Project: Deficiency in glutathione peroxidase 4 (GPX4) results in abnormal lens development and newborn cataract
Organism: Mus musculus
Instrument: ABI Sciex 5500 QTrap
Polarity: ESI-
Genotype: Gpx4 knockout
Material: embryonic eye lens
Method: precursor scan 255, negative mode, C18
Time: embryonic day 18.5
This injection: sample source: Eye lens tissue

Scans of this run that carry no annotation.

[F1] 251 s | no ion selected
{"Mz": [320.00, 339.31, 354.14, 409.18, 452.00, 480.13, 497.57, 540.33, 776.15], "relInt": [2.2, 3.4, 9.3, 2.4, 8.3, 8.5, 2.4, 100.0, 2.2]}

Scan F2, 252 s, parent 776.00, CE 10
{"Mz": [342.98, 372.99, 388.94, 414.91, 416.00, 454.94, 515.90, 525.98, 531.89, 540.92, 546.17, 550.09, 570.90, 592.01, 627.86, 631.85, 635.94, 671.95, 716.43, 735.99, 755.95, 775.83], "relInt": [16.3, 25.6, 17.4, 24.4, 16.3, 18.6, 19.8, 27.9, 16.3, 59.3, 27.9, 37.2, 34.9, 31.4, 19.8, 32.6, 45.3, 27.9, 20.9, 16.3, 37.2, 100.0]}

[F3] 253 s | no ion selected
{"Mz": [320.85, 352.00, 361.47, 380.00, 383.37, 392.69, 405.57, 452.31, 461.80, 480.16, 498.25, 504.43, 523.50, 540.25, 552.00, 576.00, 760.00], "relInt": [2.6, 4.1, 23.7, 6.2, 9.3, 9.8, 5.2, 7.2, 4.6, 20.1, 18.0, 5.2, 2.1, 100.0, 4.6, 4.1, 4.6]}

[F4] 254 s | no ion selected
{"Mz": [322.85, 339.79, 358.84, 373.00, 399.00, 410.13, 452.00, 480.17, 540.40, 551.60, 585.80, 694.50, 805.40], "relInt": [3.1, 12.2, 7.7, 9.4, 8.4, 4.5, 14.6, 15.7, 100.0, 4.2, 2.8, 5.6, 4.2]}

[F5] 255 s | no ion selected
{"Mz": [314.50, 320.71, 343.00, 359.16, 380.25, 392.71, 402.43, 425.29, 439.29, 452.50, 463.00, 480.38, 492.86, 532.00, 540.35, 573.00, 649.29, 715.17, 761.00, 780.60, 808.00], "relInt": [5.8, 10.1, 7.2, 26.1, 5.4, 3.3, 3.6, 4.0, 10.1, 17.0, 2.9, 8.0, 4.0, 6.5, 100.0, 2.9, 2.2, 8.3, 4.3, 4.3, 3.3]}

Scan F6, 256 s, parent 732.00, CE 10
{"Mz": [339.12, 350.92, 354.97, 362.99, 368.95, 373.10, 376.99, 392.91, 408.02, 412.96, 468.92, 485.77, 487.97, 505.96, 527.90, 545.93, 582.00, 651.89, 671.83, 691.85, 711.86, 731.88], "relInt": [15.7, 19.4, 22.4, 26.9, 15.7, 15.7, 16.4, 24.6, 28.4, 23.1, 17.2, 17.9, 20.2, 29.1, 32.8, 27.6, 45.5, 26.9, 20.9, 43.3, 25.4, 100.0]}

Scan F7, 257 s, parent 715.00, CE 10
{"Mz": [391.04, 418.95, 440.91, 450.90, 464.93, 470.93, 486.92, 490.92, 504.89, 510.94, 528.90, 530.94, 550.93, 554.95, 574.92, 594.86, 614.92, 634.91, 654.88, 674.87, 694.89, 714.88], "relInt": [18.3, 16.4, 15.6, 18.5, 20.0, 17.3, 17.1, 27.0, 19.4, 29.7, 25.0, 31.0, 18.1, 18.5, 16.0, 24.8, 38.7, 34.5, 33.3, 39.8, 42.1, 100.0]}

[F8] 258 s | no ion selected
{"Mz": [314.78, 358.81, 392.00, 402.93, 452.58, 480.44, 540.38, 548.50, 706.00, 855.00], "relInt": [3.8, 5.8, 2.7, 14.4, 9.2, 18.2, 100.0, 4.5, 2.7, 2.7]}

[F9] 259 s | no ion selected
{"Mz": [314.00, 359.25, 368.00, 404.60, 422.91, 426.00, 452.11, 462.00, 480.03, 506.86, 519.24, 535.00, 540.18, 560.50, 600.00, 612.00, 625.00, 645.73, 699.67], "relInt": [5.2, 15.9, 3.4, 3.0, 8.6, 3.4, 13.3, 3.4, 9.4, 11.2, 3.0, 6.4, 100.0, 6.9, 3.4, 3.4, 3.4, 7.7, 20.6]}

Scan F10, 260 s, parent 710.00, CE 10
{"Mz": [320.12, 372.96, 412.99, 421.90, 432.86, 445.93, 446.85, 461.91, 465.96, 485.89, 497.89, 526.00, 539.86, 542.01, 542.99, 569.96, 589.86, 609.90, 629.95, 649.89, 689.87, 709.86], "relInt": [18.8, 30.9, 33.7, 21.5, 15.5, 18.2, 16.6, 21.0, 16.0, 18.8, 17.1, 30.4, 19.9, 18.8, 15.5, 56.3, 19.9, 15.5, 41.4, 50.3, 62.5, 100.0]}

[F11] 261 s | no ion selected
{"Mz": [320.00, 339.18, 343.50, 358.62, 377.40, 384.50, 390.86, 398.75, 423.04, 428.06, 440.82, 480.22, 524.25, 530.40, 540.29, 778.00], "relInt": [2.9, 10.2, 4.0, 14.6, 2.2, 4.4, 4.4, 5.8, 24.5, 12.4, 5.1, 15.3, 3.6, 4.4, 100.0, 4.0]}

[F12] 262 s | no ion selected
{"Mz": [304.43, 319.50, 323.62, 339.17, 358.88, 416.80, 423.11, 445.50, 452.24, 480.29, 491.00, 540.26, 716.91], "relInt": [5.7, 3.4, 5.7, 10.3, 3.4, 4.6, 4.0, 10.3, 8.0, 13.8, 12.1, 100.0, 4.6]}
